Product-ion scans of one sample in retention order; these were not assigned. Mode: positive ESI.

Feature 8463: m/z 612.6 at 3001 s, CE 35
{"mz": [357.2, 372.3, 552.2, 577.2, 584.9, 593.8, 595.1, 595.8],
 "height": [22, 40, 16, 24, 16, 21, 100, 14]}

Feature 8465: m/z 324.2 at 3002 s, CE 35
{"mz": [268.1],
 "height": [100]}

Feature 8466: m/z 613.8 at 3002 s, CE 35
{"mz": [242.6, 271.9, 418.4, 422.3, 426.9, 455.1, 573.1, 595.6],
 "height": [11, 12, 19, 73, 65, 10, 48, 100]}

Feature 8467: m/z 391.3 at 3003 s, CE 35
{"mz": [150.0, 166.9, 175.0, 191.1, 278.8, 279.9, 320.0, 343.5, 356.9, 359.8],
 "height": [19, 18, 27, 20, 50, 18, 27, 38, 100, 41]}

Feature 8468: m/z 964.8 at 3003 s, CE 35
{"mz": [548.4, 904.8],
 "height": [74, 100]}

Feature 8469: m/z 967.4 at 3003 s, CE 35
{"mz": [261.4, 374.2, 930.7, 948.4, 962.0],
 "height": [55, 25, 67, 10, 100]}

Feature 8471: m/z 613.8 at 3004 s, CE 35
{"mz": [359.3, 371.5, 382.9, 489.5, 531.3, 562.4, 595.8],
 "height": [13, 24, 14, 100, 27, 39, 50]}

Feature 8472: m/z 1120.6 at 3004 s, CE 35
{"mz": [720.0, 878.3, 1084.4, 1118.1],
 "height": [50, 28, 80, 100]}

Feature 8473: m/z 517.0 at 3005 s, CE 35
{"mz": [430.4],
 "height": [100]}

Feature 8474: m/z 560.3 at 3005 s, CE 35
{"mz": [426.0, 434.1, 440.2, 465.2, 491.1, 524.2, 532.2, 551.1],
 "height": [100, 22, 18, 18, 24, 16, 46, 99]}

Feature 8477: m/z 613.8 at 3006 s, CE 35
{"mz": [289.3, 308.8, 576.8],
 "height": [89, 100, 19]}

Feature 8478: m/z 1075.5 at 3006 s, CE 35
{"mz": [1063.6],
 "height": [100]}

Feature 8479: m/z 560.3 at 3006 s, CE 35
{"mz": [416.2, 464.1, 469.9, 525.5, 543.2],
 "height": [37, 52, 20, 100, 43]}

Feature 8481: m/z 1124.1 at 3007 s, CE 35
{"mz": [614.6, 991.1, 1097.1, 1099.4, 1106.4],
 "height": [8, 35, 100, 83, 48]}

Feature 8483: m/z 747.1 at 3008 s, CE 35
{"mz": [265.4, 554.0],
 "height": [100, 91]}

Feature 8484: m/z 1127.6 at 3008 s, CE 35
{"mz": [765.3, 985.5, 1072.1, 1075.3],
 "height": [50, 38, 66, 100]}

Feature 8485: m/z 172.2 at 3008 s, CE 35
{"mz": [92.9, 114.2, 126.0, 130.9, 151.5, 154.1, 155.0],
 "height": [8, 20, 30, 100, 46, 46, 6]}

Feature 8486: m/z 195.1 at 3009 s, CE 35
{"mz": [89.2, 133.0, 134.8, 135.8, 137.9, 153.9, 166.7, 177.0],
 "height": [4, 12, 7, 7, 100, 16, 5, 23]}

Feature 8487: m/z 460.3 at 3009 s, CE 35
{"mz": [158.8, 174.1, 222.5, 264.3, 265.0, 267.4, 310.5, 378.4, 400.2, 413.9, 419.0, 424.2, 429.1],
 "height": [16, 96, 97, 38, 24, 13, 100, 79, 66, 41, 37, 11, 17]}

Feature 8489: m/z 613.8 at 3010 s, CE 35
{"mz": [583.0],
 "height": [100]}

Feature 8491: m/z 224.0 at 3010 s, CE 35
{"mz": [175.2, 178.1, 182.9, 187.1, 206.9, 223.8],
 "height": [5, 3, 100, 8, 49, 4]}

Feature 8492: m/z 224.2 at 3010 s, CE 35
{"mz": [179.5, 183.0, 200.6, 207.1, 208.1, 215.2, 223.9],
 "height": [3, 100, 16, 67, 7, 5, 8]}

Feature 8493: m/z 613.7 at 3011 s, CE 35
{"mz": [349.1, 351.2, 353.3, 533.1, 596.5],
 "height": [19, 100, 42, 35, 25]}

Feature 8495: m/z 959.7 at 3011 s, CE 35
{"mz": [886.8],
 "height": [100]}

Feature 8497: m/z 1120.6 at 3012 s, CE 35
{"mz": [479.5, 643.5, 948.9],
 "height": [44, 100, 29]}

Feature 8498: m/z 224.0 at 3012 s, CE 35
{"mz": [178.1, 182.9, 206.0, 207.0, 208.1],
 "height": [11, 100, 3, 61, 11]}

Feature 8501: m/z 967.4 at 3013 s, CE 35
{"mz": [625.6, 931.6],
 "height": [100, 86]}

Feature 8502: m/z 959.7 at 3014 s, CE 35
{"mz": [489.1, 940.7, 942.0],
 "height": [95, 95, 100]}

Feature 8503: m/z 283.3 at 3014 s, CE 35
{"mz": [95.0, 99.0, 120.9, 132.7, 149.0, 153.2, 167.2, 169.0, 171.1, 176.8, 183.1, 207.2, 210.8, 213.2, 236.7, 238.9, 241.3, 247.3, 261.8, 265.0, 265.7],
 "height": [44, 7, 22, 33, 14, 8, 10, 5, 6, 11, 6, 39, 14, 11, 16, 5, 9, 65, 15, 100, 7]}

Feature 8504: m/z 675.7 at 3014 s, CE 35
{"mz": [499.3, 606.1, 628.8, 638.7, 640.0, 651.2, 658.4],
 "height": [31, 72, 18, 100, 23, 27, 27]}

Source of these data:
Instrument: LTQ-FT (Thermo Fisher Scientific)
Sample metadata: blank or medium control
Title: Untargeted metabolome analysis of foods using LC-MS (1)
